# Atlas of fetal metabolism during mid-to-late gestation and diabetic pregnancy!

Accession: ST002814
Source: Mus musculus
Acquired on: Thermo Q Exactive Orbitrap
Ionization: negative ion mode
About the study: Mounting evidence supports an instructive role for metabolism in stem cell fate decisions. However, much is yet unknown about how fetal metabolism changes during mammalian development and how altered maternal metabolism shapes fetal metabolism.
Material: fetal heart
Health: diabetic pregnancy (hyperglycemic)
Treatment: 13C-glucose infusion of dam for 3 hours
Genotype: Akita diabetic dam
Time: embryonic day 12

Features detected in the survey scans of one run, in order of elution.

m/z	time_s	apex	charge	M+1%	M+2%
714.2414	618	9.6e4	1	34	-
300.0745	618	8.2e4	-	-	-
150.9607	618	7.5e4	-	-	-
610.1100	618	6.3e4	-	-	-
275.0871	618	5.0e4	-	-	-
88.9949	618	4.9e4	-	-	-
144.9438	618	4.1e4	-	-	-
208.9452	618	4.1e4	-	-	-
128.9789	618	4.0e4	-	-	-
88.9638	618	3.8e4	-	-	-
128.9662	618	3.7e4	-	-	-
88.9805	618	2.9e4	-	-	-
736.2237	618	2.8e4	-	-	-
88.9746	618	2.8e4	-	-	-
278.0303	618	2.7e4	-	-	-
304.5517	618	2.5e4	-	-	-
178.9816	618	2.4e4	-	-	-
184.9362	618	2.3e4	-	-	-
182.9976	618	2.1e4	-	-	-
554.1199	618	1.9e4	-	-	-
216.9329	618	1.9e4	-	-	-
230.9274	618	1.7e4	-	-	-
327.1183	618	1.6e4	-	-	-
148.9655	618	1.5e4	-	-	-
168.9588	618	1.4e4	-	-	-
105.0177	618	9.0e3	-	-	-
186.9634	621	1.1e5	-	-	-
282.0818	621	1.0e5	-	-	-
88.9836	621	6.3e4	-	-	-
201.1343	621	6.1e4	-	-	-
204.9974	621	4.5e4	-	-	-
89.0086	621	4.1e4	-	-	-
88.9896	621	4.1e4	-	-	-
812.2128	621	1.7e4	-	-	-
230.9113	621	1.3e4	-	-	-
261.0716	624	1.3e5	1	13	-
208.9359	624	1.3e5	-	-	-
201.0390	624	4.9e4	-	-	-
290.0539	624	4.6e4	-	-	-
230.9179	624	2.5e4	-	-	-
198.0030	624	1.7e4	-	-	-
458.0851	624	1.5e4	-	-	-
228.9199	624	1.3e4	-	-	-
166.9735	628	1.6e5	-	-	-
98.9542	628	1.5e5	-	-	-
298.0259	628	1.3e5	-	-	-
247.0559	628	8.4e4	1	13	-
169.9836	628	5.5e4	-	-	-
234.0030	628	5.5e4	-	-	-
246.0607	628	4.8e4	-	-	-
180.9797	628	3.1e4	-	-	-
320.0074	628	3.0e4	-	-	-
232.8821	628	3.0e4	-	-	-
395.0858	628	2.5e4	-	-	-
97.9579	628	2.4e4	-	-	-
229.0452	628	1.9e4	-	-	-
158.9329	631	1.4e5	-	-	-
308.0466	631	1.2e5	-	-	-
174.9358	631	8.3e4	-	-	-
155.0081	631	8.2e4	-	-	-
216.9171	631	5.7e4	-	-	-
238.8902	631	5.4e4	-	-	-
152.9159	631	5.3e4	-	-	-
94.9914	631	4.9e4	-	-	-
136.9509	631	3.8e4	-	-	-
136.9384	631	3.8e4	-	-	-
336.8569	631	3.7e4	-	-	-
180.9411	631	3.7e4	-	-	-
260.8721	631	3.0e4	-	-	-
218.9036	631	2.9e4	-	-	-
330.0284	631	2.8e4	-	-	-
134.9143	631	2.7e4	-	-	-
96.9835	631	2.4e4	-	-	-
270.9242	631	2.2e4	-	-	-
176.9310	631	2.1e4	-	-	-
298.0353	631	1.9e4	-	-	-
120.9362	631	1.7e4	-	-	-
222.0401	631	1.7e4	-	-	-
336.8670	631	1.6e4	-	-	-
99.0070	631	1.6e4	-	-	-
411.1455	631	1.6e4	-	-	-
182.9814	631	1.5e4	-	-	-
254.8552	631	1.4e4	-	-	-
254.8646	631	1.4e4	-	-	-
320.0172	631	1.3e4	-	-	-
231.0497	631	8.4e3	-	-	-
203.0546	634	1.0e5	-	-	-
254.9900	634	8.3e4	1	18	-
224.9050	634	5.9e4	-	-	-
224.0186	634	4.8e4	-	-	-
158.0078	634	3.8e4	-	-	-
238.8995	634	3.5e4	-	-	-
192.9085	634	3.1e4	-	-	-
307.9844	634	2.4e4	-	-	-
174.9069	634	2.1e4	-	-	-
261.0101	634	2.0e4	-	-	-
286.0024	634	1.8e4	-	-	-
306.0454	634	1.6e4	-	-	-
258.8809	634	1.5e4	-	-	-
202.9228	634	1.3e4	-	-	-
236.9107	634	1.2e4	-	-	-
240.8791	634	1.1e4	-	-	-
233.0655	634	1.0e4	-	-	-
270.0560	634	9.0e3	-	-	-
86.0231	638	3.3e4	-	-	-
139.0054	638	1.9e4	-	-	-
260.8817	638	1.8e4	-	-	-
264.8976	638	1.6e4	-	-	-
133.0318	638	1.1e4	-	-	-
202.9325	638	1.1e4	-	-	-
242.9030	638	1.0e4	-	-	-
185.0438	638	8.5e3	-	-	-
107.9325	638	8.5e3	-	-	-
154.0605	642	1.0e5	-	-	-
182.8962	642	4.6e4	-	-	-
354.0597	642	2.8e4	-	-	-
86.0312	642	2.7e4	-	-	-
113.0138	642	1.9e4	-	-	-
184.8924	642	1.6e4	-	-	-
219.0498	642	1.1e4	-	-	-
161.9921	642	1.1e4	-	-	-
176.0178	645	1.4e5	-	-	-
111.0071	645	1.0e5	-	-	-
85.0279	645	8.9e4	-	-	-
131.0244	645	8.7e4	-	-	-
136.0136	645	7.3e4	-	-	-
604.0671	645	7.0e4	1	42	38
124.0057	645	4.3e4	-	-	-
112.0104	645	3.9e4	-	-	-
177.0212	645	3.8e4	-	-	-
237.0391	645	3.1e4	-	-	-
181.0129	645	2.3e4	-	-	-
442.0151	645	1.8e4	-	-	-
230.9624	645	1.3e4	-	-	-
343.0619	645	1.2e4	-	-	-
104.0337	645	1.2e4	-	-	-
201.0753	645	1.2e4	-	-	-
145.0126	645	9.8e3	-	-	-
154.0129	645	9.7e3	-	-	-
94.9689	645	8.7e3	-	-	-
118.9499	648	6.2e4	-	-	-
366.0247	648	5.8e4	-	-	-
187.0232	648	5.6e4	-	-	-
482.9589	648	3.0e4	-	-	-
610.0874	648	2.8e4	-	-	-
180.9507	648	2.6e4	-	-	-
607.0771	648	2.4e4	1	52	-
372.0450	648	1.8e4	-	-	-
262.0558	648	1.8e4	-	-	-
388.0064	648	1.4e4	-	-	-
369.0348	648	1.3e4	-	-	-
626.0492	648	1.1e4	-	-	-
182.5081	648	8.8e3	-	-	-
158.9424	652	8.6e4	-	-	-
182.9546	652	8.0e4	-	-	-
152.9253	652	2.7e4	-	-	-
207.0032	652	2.1e4	-	-	-
163.0135	652	2.1e4	-	-	-
154.9638	652	1.7e4	-	-	-
167.9426	652	1.3e4	-	-	-
187.0596	652	1.1e4	-	-	-
386.1803	652	8.3e3	-	-	-
148.9898	652	7.9e3	-	-	-
209.0077	655	1.9e5	1	10	-
157.0126	655	3.2e4	-	-	-
190.9973	655	1.8e4	-	-	-
230.9898	655	1.2e4	-	-	-
328.0569	655	1.0e4	-	-	-
99.9701	655	8.9e3	-	-	-
176.0425	655	7.6e3	-	-	-
192.9181	659	3.2e4	-	-	-
136.9480	659	1.9e4	-	-	-
128.0701	659	1.5e4	-	-	-
209.0891	659	1.3e4	-	-	-
253.0794	659	1.1e4	-	-	-
236.9201	659	9.6e3	-	-	-
166.0601	659	9.3e3	-	-	-
139.9973	659	9.0e3	-	-	-
178.0706	659	8.0e3	-	-	-
183.0029	663	1.7e5	1	7	-
139.0132	663	1.7e5	-	-	-
224.9143	663	6.4e4	-	-	-
136.9605	663	3.8e4	-	-	-
258.8905	663	2.1e4	-	-	-
249.1439	663	2.0e4	-	-	-
216.9270	663	2.0e4	-	-	-
347.9861	663	1.4e4	-	-	-
95.0235	663	1.3e4	-	-	-
260.8910	663	1.2e4	-	-	-
99.0062	663	9.7e3	-	-	-
201.9847	663	9.6e3	-	-	-
355.9993	663	9.4e3	-	-	-
85.0109	663	8.5e3	-	-	-
242.9126	663	8.4e3	-	-	-
227.0913	663	7.6e3	-	-	-
172.9564	666	2.0e5	-	-	-
304.0773	666	6.1e4	-	-	-
189.1231	666	2.5e4	-	-	-
173.9561	666	2.4e4	-	-	-
196.9272	666	1.6e4	-	-	-
174.9530	666	1.4e4	-	-	-
326.0588	666	1.4e4	-	-	-
282.9048	666	9.6e3	-	-	-
205.0336	666	9.3e3	-	-	-
330.8787	666	7.6e3	-	-	-
304.0596	670	8.7e4	-	-	-
308.0561	670	5.5e4	-	-	-
182.9330	670	4.2e4	-	-	-
264.9072	670	2.8e4	-	-	-
377.9812	670	1.9e4	-	-	-
326.0411	670	1.4e4	-	-	-
411.9563	670	8.7e3	-	-	-
72.0075	670	8.2e3	-	-	-
131.0809	673	1.6e5	1	9	-
170.9953	673	1.1e5	-	-	-
286.0120	673	3.4e4	-	-	-
182.8984	673	3.2e4	-	-	-
162.9588	673	3.0e4	-	-	-
183.0295	673	2.8e4	-	-	-
154.9456	673	2.2e4	-	-	-
198.0140	673	1.7e4	-	-	-
174.9163	673	1.5e4	-	-	-
251.0395	673	1.4e4	-	-	-
232.9233	673	1.3e4	-	-	-
126.0292	673	1.3e4	-	-	-
161.0917	673	1.3e4	-	-	-
240.8886	673	1.2e4	-	-	-
280.8719	673	1.1e4	-	-	-
305.0465	673	9.5e3	-	-	-
215.0636	673	9.4e3	-	-	-
164.0336	673	9.3e3	-	-	-
242.1021	673	8.8e3	-	-	-
271.0213	673	8.5e3	-	-	-
161.0075	677	1.1e5	-	-	-
228.9305	677	9.2e4	-	-	-
422.0857	677	5.4e4	-	-	-
307.9938	677	2.1e4	-	-	-
272.9208	677	1.1e4	-	-	-
235.1802	677	1.0e4	-	-	-
288.8853	677	1.0e4	-	-	-
205.0494	677	9.1e3	-	-	-
204.0037	677	8.3e3	-	-	-
288.8942	677	7.8e3	-	-	-
223.0231	680	4.1e4	-	-	-
334.8948	680	1.6e4	-	-	-
116.9813	680	1.3e4	-	-	-
215.0459	684	2.4e4	-	-	-
184.9869	684	2.3e4	-	-	-
262.8517	684	2.1e4	-	-	-
184.9348	684	1.9e4	-	-	-
260.8510	684	1.3e4	-	-	-
182.9416	684	1.1e4	-	-	-
242.8716	687	1.8e5	-	-	-
236.8691	687	1.8e5	-	-	-
239.8701	687	1.7e5	-	-	-
162.8918	687	1.2e5	-	-	-
160.8910	687	8.0e4	-	-	-
159.8922	687	7.3e4	-	-	-
156.8932	687	6.6e4	-	-	-
163.9974	687	6.1e4	-	-	-
161.8924	687	5.2e4	-	-	-
164.8938	687	4.8e4	-	-	-
158.8915	687	4.3e4	-	-	-
241.8691	687	2.4e4	-	-	-
316.8460	687	1.9e4	-	-	-
315.8470	687	1.7e4	-	-	-
429.2335	687	1.6e4	-	-	-
312.8478	687	1.5e4	-	-	-
235.8703	687	1.4e4	-	-	-
259.8520	687	1.3e4	-	-	-
317.8469	687	1.3e4	-	-	-
127.0132	687	1.3e4	-	-	-
256.8530	687	1.1e4	-	-	-
314.8463	687	1.1e4	-	-	-
224.9465	687	8.0e3	-	-	-
318.8467	691	2.4e4	-	-	-
235.9523	691	1.7e4	-	-	-
367.2336	691	1.6e4	-	-	-
231.9139	691	9.6e3	-	-	-
320.8490	691	8.9e3	-	-	-
261.8521	691	7.8e3	-	-	-
156.0034	694	1.1e5	-	-	-
112.0136	694	2.1e4	-	-	-
355.2337	694	1.5e4	-	-	-
585.0444	697	1.1e5	1	16	-
582.0342	697	7.5e4	1	48	-
601.0071	697	6.3e4	1	37	21
173.0075	697	5.8e4	-	-	-
417.2337	697	5.4e4	1	23	-
235.0235	697	4.0e4	-	-	-
622.9892	697	3.4e4	1	33	-
584.0408	697	3.0e4	-	-	-
607.0274	697	2.2e4	-	-	-
289.0087	697	2.1e4	-	-	-
604.0171	697	1.6e4	-	-	-
218.0292	697	1.5e4	-	-	-
222.9983	697	1.4e4	-	-	-
187.1187	697	1.3e4	-	-	-
629.0088	697	1.2e4	-	-	-
644.9703	697	1.2e4	-	-	-
406.9003	697	9.8e3	-	-	-
111.0435	697	8.5e3	-	-	-
184.9262	697	7.9e3	-	-	-
166.0130	701	3.2e4	-	-	-
116.9105	701	1.1e4	-	-	-
194.9385	701	8.2e3	-	-	-
182.9894	705	6.9e4	-	-	-
159.1123	705	4.0e4	-	-	-
116.9221	705	1.4e4	-	-	-
166.0761	705	1.3e4	-	-	-
199.1046	705	1.2e4	-	-	-
237.0391	705	1.1e4	-	-	-
188.9530	705	1.1e4	-	-	-
156.9504	705	7.6e3	-	-	-
94.9914	708	7.9e4	-	-	-
182.9812	708	2.3e4	-	-	-
196.9019	711	4.4e4	-	-	-
182.9458	711	2.7e4	-	-	-
306.8960	711	1.6e4	-	-	-
316.0433	711	1.4e4	-	-	-
284.0473	711	1.2e4	-	-	-
116.9304	711	1.1e4	-	-	-
189.9572	711	1.1e4	-	-	-
312.9130	711	1.0e4	-	-	-
236.8861	711	8.8e3	-	-	-
176.8937	711	8.6e3	-	-	-
150.0003	711	7.9e3	-	-	-
195.9043	715	1.8e5	1	9	-
114.9324	715	1.2e5	-	-	-
118.9252	715	6.9e4	-	-	-
192.9099	715	6.4e4	-	-	-
312.0098	715	4.3e4	-	-	-
246.9286	715	3.7e4	-	-	-
294.9024	715	2.9e4	-	-	-
328.0149	715	2.3e4	-	-	-
328.8778	715	2.0e4	-	-	-
305.9930	715	1.9e4	-	-	-
140.9810	715	1.2e4	-	-	-
310.8763	715	1.2e4	-	-	-
196.8934	715	1.1e4	-	-	-
206.9360	715	1.1e4	-	-	-
371.9640	715	9.8e3	-	-	-
179.0335	715	8.6e3	-	-	-
305.9706	715	8.5e3	-	-	-
181.9572	715	8.5e3	-	-	-
139.9738	715	8.5e3	-	-	-
272.8821	718	9.2e4	-	-	-
94.9914	718	9.0e4	-	-	-
156.9194	718	3.6e4	-	-	-
99.9241	718	2.0e4	-	-	-
485.1964	718	1.7e4	-	-	-
290.0157	718	1.3e4	-	-	-
204.0036	718	1.1e4	-	-	-
214.9324	718	1.1e4	-	-	-
330.0379	718	1.0e4	-	-	-
190.9174	718	1.0e4	-	-	-
166.0601	718	9.5e3	-	-	-
136.8900	718	8.6e3	-	-	-
132.9827	718	8.5e3	-	-	-
156.9068	718	8.0e3	-	-	-
284.8660	718	7.7e3	-	-	-
323.1444	722	2.1e5	1	13	-
345.1262	722	4.9e4	-	-	-
178.9016	722	4.9e4	-	-	-
244.8735	722	2.3e4	-	-	-
273.8820	722	2.3e4	-	-	-
241.0089	722	2.3e4	-	-	-
262.9069	722	2.0e4	-	-	-
367.1081	722	1.8e4	-	-	-
116.9235	722	1.8e4	-	-	-
290.8926	722	1.8e4	-	-	-
182.9417	722	1.4e4	-	-	-
314.8847	722	1.1e4	-	-	-
168.9596	722	9.6e3	-	-	-
132.9655	722	9.2e3	-	-	-
421.1212	722	9.0e3	-	-	-
360.8863	722	8.2e3	-	-	-
327.9526	722	8.1e3	-	-	-
138.9088	725	4.3e4	-	-	-
244.9046	725	2.8e4	-	-	-
316.8886	725	2.7e4	1	27	-
134.8930	725	2.4e4	-	-	-
116.9313	725	1.9e4	-	-	-
377.1404	725	1.5e4	-	-	-
312.9006	725	1.4e4	-	-	-
256.8893	725	1.4e4	-	-	-
240.0211	725	1.1e4	-	-	-
176.0087	725	1.0e4	-	-	-
200.9097	725	9.7e3	-	-	-
266.0370	725	9.2e3	-	-	-
212.8770	725	8.8e3	-	-	-
121.0425	725	8.1e3	-	-	-
116.9407	728	2.6e4	-	-	-
184.9365	728	1.8e4	-	-	-
216.8524	728	1.2e4	-	-	-
172.8842	728	1.2e4	-	-	-
300.9016	728	9.4e3	-	-	-
99.0071	728	8.8e3	-	-	-
194.9345	728	7.6e3	-	-	-
182.9297	732	3.8e4	-	-	-
